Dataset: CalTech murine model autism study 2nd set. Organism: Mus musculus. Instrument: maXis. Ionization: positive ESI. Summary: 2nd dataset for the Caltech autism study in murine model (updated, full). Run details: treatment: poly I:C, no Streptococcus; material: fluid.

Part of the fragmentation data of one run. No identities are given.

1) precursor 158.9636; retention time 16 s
MAJOR [> 50 %]	90.9769
MODERATE [15–50 %]	158.9617
MINOR [≤ 15 %]	89.1067; 116.0464

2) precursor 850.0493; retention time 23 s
MAJOR [> 50 %]	808.0036
MODERATE [15–50 %]	850.0566
MINOR [≤ 15 %]	319.9384; 451.9506; 543.9599; 563.9737; 655.9836; 675.9851; 807.9243; 809.0126

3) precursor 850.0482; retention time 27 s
MAJOR [> 50 %]	807.9952
MODERATE [15–50 %]	850.0538
MINOR [≤ 15 %]	299.9263; 563.9611; 635.9657; 675.9765; 679.9618; 695.9771; 726.8661; 809.0081

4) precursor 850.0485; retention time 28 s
MAJOR [> 50 %]	808.0051
MODERATE [15–50 %]	809.0072; 850.0493
MINOR [≤ 15 %]	265.9557; 655.9705; 675.9691

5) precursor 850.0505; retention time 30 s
MAJOR [> 50 %]	807.9990
MODERATE [15–50 %]	850.0516
MINOR [≤ 15 %]	537.8359; 563.9743; 675.9807; 696.0037; 809.0032

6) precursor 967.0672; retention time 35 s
MAJOR [> 50 %]	922.0073
MODERATE [15–50 %]	922.9897
MINOR [≤ 15 %]	164.9190; 187.0463; 253.9967; 416.8847; 565.9618; 631.8160; 637.8209; 657.7825; 707.5475; 736.6068; 789.9775; 851.8201; 874.3346; 921.7755; 921.8780; 923.0422

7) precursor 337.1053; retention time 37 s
MAJOR [> 50 %]	337.1016
MODERATE [15–50 %]	143.0359; 206.9904
MINOR [≤ 15 %]	166.0802; 169.2155; 230.9294; 232.0110; 239.0982; 247.0835; 248.9598; 261.0605; 265.0604; 266.9574; 269.8501; 292.9221; 296.0896; 311.1825; 312.8474; 314.0114; 322.2745

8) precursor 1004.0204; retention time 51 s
MAJOR [> 50 %]	943.9911
MODERATE [15–50 %]	944.9964
MINOR [≤ 15 %]	84.0795; 439.9469; 470.9542; 474.0380; 529.8791; 706.9870; 735.9348; 789.9652; 840.3259; 915.0929; 921.9901; 945.8263

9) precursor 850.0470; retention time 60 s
MAJOR [> 50 %]	808.0004
MODERATE [15–50 %]	675.9739; 809.0051; 850.0481
MINOR [≤ 15 %]	236.9635; 254.9751; 431.9490; 441.9799; 451.9432; 583.9957; 808.9268; 810.0118

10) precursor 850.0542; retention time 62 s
MAJOR [> 50 %]	808.0003; 850.0429
MINOR [≤ 15 %]	245.9344; 451.9482; 563.9630; 623.4554; 635.9579; 655.9830; 675.9943; 807.9335; 808.9525; 809.0099

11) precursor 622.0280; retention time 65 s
MAJOR [> 50 %]	622.0295
MINOR [≤ 15 %]	142.9973; 143.0537; 143.9997; 194.9914; 228.9708; 246.9190; 249.9672; 254.9230; 267.9171; 269.9350; 285.9436; 289.9466; 294.9415; 331.9434; 375.9619; 391.9727; 413.8624; 440.4754; 455.9250; 455.9876; 477.9919; 527.9502; 530.8538; 539.9700; 540.0101; 550.8881; 559.0170

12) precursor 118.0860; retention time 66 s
MAJOR [> 50 %]	118.0857
MINOR [≤ 15 %]	80.9483

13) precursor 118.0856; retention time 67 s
MAJOR [> 50 %]	118.0841
MINOR [≤ 15 %]	90.9442; 99.0028

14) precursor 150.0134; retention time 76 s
MAJOR [> 50 %]	150.0148
MODERATE [15–50 %]	84.9605; 132.0047
MINOR [≤ 15 %]	87.0413; 102.9680; 126.0182; 126.9981; 128.0159; 131.0779; 131.9316; 131.9486; 133.8920

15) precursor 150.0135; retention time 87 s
MAJOR [> 50 %]	150.0150
MINOR [≤ 15 %]	90.8996; 102.9611; 104.0075; 107.9486; 124.0071; 132.0070

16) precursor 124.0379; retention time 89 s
MAJOR [> 50 %]	124.0400
MINOR [≤ 15 %]	113.0379

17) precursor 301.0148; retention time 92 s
MAJOR [> 50 %]	221.0555
MODERATE [15–50 %]	186.0876; 223.0553; 301.0154
MINOR [≤ 15 %]	93.0434; 99.0386; 106.0379; 127.0362; 131.0598; 155.1152; 175.0126; 184.0697; 185.0824; 186.1165; 203.0434; 204.9296; 207.0589; 213.0019; 218.0663; 218.9968; 219.0362; 220.8922; 222.0592; 237.0212; 242.0928; 257.0279; 265.0564; 276.0776

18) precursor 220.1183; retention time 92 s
MAJOR [> 50 %]	90.0541; 163.9015
MODERATE [15–50 %]	88.0151; 117.0405; 150.0116; 153.0075; 172.9486; 178.0079; 178.1133; 184.1037; 185.0460; 186.0941; 194.9404; 202.0121; 202.1007; 207.0549; 211.0127; 216.9419; 217.0166
MINOR [≤ 15 %]	186.0272; 199.0212

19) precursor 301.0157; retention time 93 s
MAJOR [> 50 %]	221.0586
MODERATE [15–50 %]	185.0790; 186.0881; 223.0553; 301.0137
MINOR [≤ 15 %]	202.1532; 204.0329; 222.0610; 242.0985

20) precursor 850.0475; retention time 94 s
MAJOR [> 50 %]	808.0023
MODERATE [15–50 %]	850.0437
MINOR [≤ 15 %]	175.9884; 418.9739; 451.9496; 549.8920; 563.9621; 675.9869; 807.9307; 809.0122

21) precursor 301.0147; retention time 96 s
MAJOR [> 50 %]	221.0601
MODERATE [15–50 %]	185.0776; 186.0900; 222.0545; 301.0164
MINOR [≤ 15 %]	81.0716; 136.0669; 143.0735; 143.1116; 155.0293; 168.9835; 170.0779; 184.0722; 186.0691; 187.0932; 194.1000; 195.0223; 204.0324; 205.0347; 206.0196; 219.0346; 221.1678; 223.0553; 223.1999; 224.0505; 244.9911; 265.9641; 270.6990

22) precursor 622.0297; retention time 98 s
MAJOR [> 50 %]	622.0292
MINOR [≤ 15 %]	188.0662; 189.0791; 193.1122; 204.9683; 205.0948; 257.0311; 287.1396; 290.9301; 300.0217; 309.9502; 321.0690; 352.9389; 369.8964; 393.9684; 413.0045; 413.9756; 415.9753; 418.0970; 447.8723; 455.9951; 477.9870; 540.0091; 558.0156; 571.3063; 573.0156; 589.7651; 598.3518

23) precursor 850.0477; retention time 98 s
MAJOR [> 50 %]	807.9993
MODERATE [15–50 %]	809.0037; 850.0435
MINOR [≤ 15 %]	205.1003; 228.9139; 229.9957; 254.9693; 271.0937; 274.0947; 299.9272; 317.9385; 563.9680; 644.0004; 646.1847; 671.0487; 675.9719; 677.4281; 693.9999; 717.9016; 727.9488; 762.0557; 794.7345; 807.5895; 807.7958; 808.8726; 809.9988; 847.4097; 848.4042

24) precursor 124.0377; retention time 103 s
MAJOR [> 50 %]	124.0398
MINOR [≤ 15 %]	81.0627; 84.9587; 90.9501; 105.9335; 107.0736; 114.0196; 122.0046

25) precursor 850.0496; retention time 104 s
MAJOR [> 50 %]	808.0001
MODERATE [15–50 %]	808.9971; 850.0374
MINOR [≤ 15 %]	175.9861; 182.9612; 205.0899; 245.9362; 281.1082; 297.9304; 317.9308; 320.3882; 449.5012; 455.1072; 470.2104; 471.9620; 523.9423; 543.9625; 583.9591; 620.0674; 675.9919; 695.9936; 760.2893; 807.8520

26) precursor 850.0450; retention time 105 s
MAJOR [> 50 %]	807.9998
MODERATE [15–50 %]	850.0508
MINOR [≤ 15 %]	190.0385; 234.0172; 543.9687; 675.9893; 809.0015

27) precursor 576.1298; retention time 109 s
MAJOR [> 50 %]	397.0745; 415.0794
MODERATE [15–50 %]	174.0230; 192.0346; 210.0444; 228.0542; 236.0242; 254.0352; 416.0806
MINOR [≤ 15 %]	105.0349; 175.0344; 180.0320; 180.0648; 218.0093; 272.0457; 309.0019; 327.1020; 338.0861; 345.1082; 346.1180; 358.0694; 367.0174; 397.0406; 397.4736; 414.9990; 433.0543; 510.0437

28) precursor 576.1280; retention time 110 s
MAJOR [> 50 %]	397.0695; 415.0808
MODERATE [15–50 %]	254.0319; 272.0391; 299.0307; 345.1170; 397.6618; 416.0839
MINOR [≤ 15 %]	157.0955; 191.1048; 192.0341; 210.0408; 211.0368; 228.0556; 236.0188; 269.0535; 291.0992; 296.0401; 306.9817; 327.0981; 342.8338; 395.3244; 396.0446; 398.0667; 398.1093; 407.9275; 475.6987; 536.0123

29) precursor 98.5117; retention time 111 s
MAJOR [> 50 %]	87.0033; 96.0093
MODERATE [15–50 %]	89.9574

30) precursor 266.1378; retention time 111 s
MAJOR [> 50 %]	266.1412
MODERATE [15–50 %]	85.0271; 105.0338; 198.0525
MINOR [≤ 15 %]	95.0889; 120.0846; 121.0612; 128.9869; 144.0803; 148.9864; 149.0613; 192.1107; 193.0792; 207.0401; 209.0450; 215.0592; 217.0724; 224.0513; 226.9862; 229.1212; 233.1269; 255.0350

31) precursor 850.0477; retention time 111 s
MAJOR [> 50 %]	808.0005
MODERATE [15–50 %]	850.0533
MINOR [≤ 15 %]	543.9561; 563.9562; 675.9774; 693.9860; 807.8948; 809.0082

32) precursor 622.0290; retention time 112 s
MAJOR [> 50 %]	622.0266
MINOR [≤ 15 %]	84.0457; 86.0956; 129.1026; 130.1060; 164.0695; 212.9041; 212.9697; 233.0080; 245.9451; 268.9201; 270.0023; 289.9465; 309.9463; 351.9648; 352.9386; 360.6855; 371.9726; 413.9771; 443.0093; 450.9876; 461.0739; 489.9215; 503.2569; 540.0226; 558.0164; 576.4812; 581.1699

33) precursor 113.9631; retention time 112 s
MAJOR [> 50 %]	90.9453; 113.9631
MODERATE [15–50 %]	74.9363; 87.0440; 104.0143

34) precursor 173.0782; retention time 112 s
MAJOR [> 50 %]	173.0782
MODERATE [15–50 %]	149.9425; 150.0132
MINOR [≤ 15 %]	84.9593; 93.0683; 113.0534; 122.0143; 130.0377; 130.9642; 131.9292; 132.0013; 149.9774; 150.0352; 151.9425; 152.0163; 155.9357; 165.9780; 167.9494

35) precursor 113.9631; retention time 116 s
MAJOR [> 50 %]	113.9629
MODERATE [15–50 %]	90.9449
MINOR [≤ 15 %]	100.9421

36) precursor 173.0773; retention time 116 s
MAJOR [> 50 %]	150.0132; 173.0794
MODERATE [15–50 %]	128.1069; 149.9396; 156.0984
MINOR [≤ 15 %]	84.9558; 86.0981; 88.0138; 122.0146; 128.9834; 131.9285; 132.1061; 137.0649; 144.0289; 146.9945; 155.0741; 157.0891; 162.0075; 163.0105; 168.0266; 171.1011

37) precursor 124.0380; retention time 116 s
MAJOR [> 50 %]	124.0395
MINOR [≤ 15 %]	80.0472; 99.9434

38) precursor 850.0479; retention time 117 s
MAJOR [> 50 %]	807.9969
MODERATE [15–50 %]	809.0013; 850.0591
MINOR [≤ 15 %]	175.0891; 545.7078; 564.9896; 597.9031; 675.9893; 695.9816; 708.3519; 807.3472; 807.8857; 846.1099; 846.8113; 847.0120

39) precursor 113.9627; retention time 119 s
MAJOR [> 50 %]	113.9618
MODERATE [15–50 %]	95.0097; 108.9496; 111.9960

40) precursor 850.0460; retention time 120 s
MAJOR [> 50 %]	808.0024
MODERATE [15–50 %]	675.9886; 850.0538
MINOR [≤ 15 %]	175.9882; 245.9405; 563.9645; 655.9898; 676.9843; 736.9912; 807.8901; 809.0101; 810.0065; 818.5132; 838.3945; 846.5540

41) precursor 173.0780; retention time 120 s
MAJOR [> 50 %]	150.0127; 173.0778
MODERATE [15–50 %]	132.0019
MINOR [≤ 15 %]	76.0484; 104.0083; 108.9170; 109.0660; 115.0246; 117.0221; 119.0080; 122.0154; 129.1097; 132.1017; 133.9208; 148.0534; 148.9738; 149.9458; 149.9911; 150.0480; 151.0529; 160.0592; 162.0029; 167.0140; 167.9552; 168.0202

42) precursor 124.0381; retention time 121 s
MAJOR [> 50 %]	124.0388
MINOR [≤ 15 %]	84.9592; 96.0460; 113.9648

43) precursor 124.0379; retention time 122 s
MAJOR [> 50 %]	124.0386
MINOR [≤ 15 %]	90.9452; 99.9442; 114.0075

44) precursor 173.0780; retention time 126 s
MAJOR [> 50 %]	173.0758
MODERATE [15–50 %]	150.0128
MINOR [≤ 15 %]	118.0205; 122.0215; 128.0221; 131.9280; 132.0020; 142.9997; 149.0251; 149.9223; 149.9356; 151.0174; 151.9344; 157.0877; 171.0465

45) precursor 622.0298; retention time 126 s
MAJOR [> 50 %]	622.0283
MODERATE [15–50 %]	337.1012; 558.0233
MINOR [≤ 15 %]	86.0933; 142.0353; 213.9707; 238.0851; 245.9414; 263.0048; 269.9342; 281.1500; 284.7015; 287.9606; 301.2380; 331.9534; 352.0342; 358.9863; 376.9946; 393.9651; 411.9766; 419.4342; 459.0006; 492.3391; 494.0032; 508.8261; 537.9816; 539.9955; 546.0555

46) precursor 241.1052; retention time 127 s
MAJOR [> 50 %]	241.1037
MINOR [≤ 15 %]	92.0514; 130.0693; 141.0901; 177.1606; 181.0894; 183.1399; 194.9960; 198.0069; 208.1029; 209.1160; 222.0882; 225.0364

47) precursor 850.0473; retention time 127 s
MAJOR [> 50 %]	808.0035
MODERATE [15–50 %]	850.0416
MINOR [≤ 15 %]	113.0757; 156.0089; 167.1012; 176.9955; 245.9378; 277.0434; 285.0126; 319.9394; 377.9955; 523.9571; 543.9590; 583.9757; 635.9700; 675.9822; 693.9871; 733.5321; 768.3737; 808.9974; 843.6328; 844.4130; 845.9429

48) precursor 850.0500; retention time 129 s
MAJOR [> 50 %]	807.9977
MODERATE [15–50 %]	808.9987; 850.0446
MINOR [≤ 15 %]	129.1015; 245.9396; 472.9264; 563.9583; 564.9697; 675.9739; 750.6424; 807.9268; 810.0031; 824.4826; 832.2785; 847.8912

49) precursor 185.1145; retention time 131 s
MAJOR [> 50 %]	185.1138
MODERATE [15–50 %]	131.0487; 159.9788; 164.1170; 181.9559
MINOR [≤ 15 %]	125.0494; 127.9767; 148.0699; 148.9942; 163.9394; 168.0159; 173.0261; 178.9878; 181.0122

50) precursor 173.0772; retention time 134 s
MAJOR [> 50 %]	173.0761
MODERATE [15–50 %]	132.0005; 149.9398; 150.0155
MINOR [≤ 15 %]	82.0286; 100.9910; 108.9130; 119.0031; 122.0207; 130.9702; 131.0509; 150.9678; 167.9522

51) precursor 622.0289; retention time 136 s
MAJOR [> 50 %]	622.0278
MINOR [≤ 15 %]	225.9299; 244.9383; 269.9739; 279.8738; 287.9478; 290.9238; 302.9335; 332.9377; 341.0531; 346.9945; 351.9585; 383.0307; 393.9697; 394.9739; 411.3004; 413.9888; 443.9395; 455.8701; 462.8192; 473.1212; 475.9866; 477.9120; 477.9882; 506.0193; 530.8284; 537.9766; 540.0002
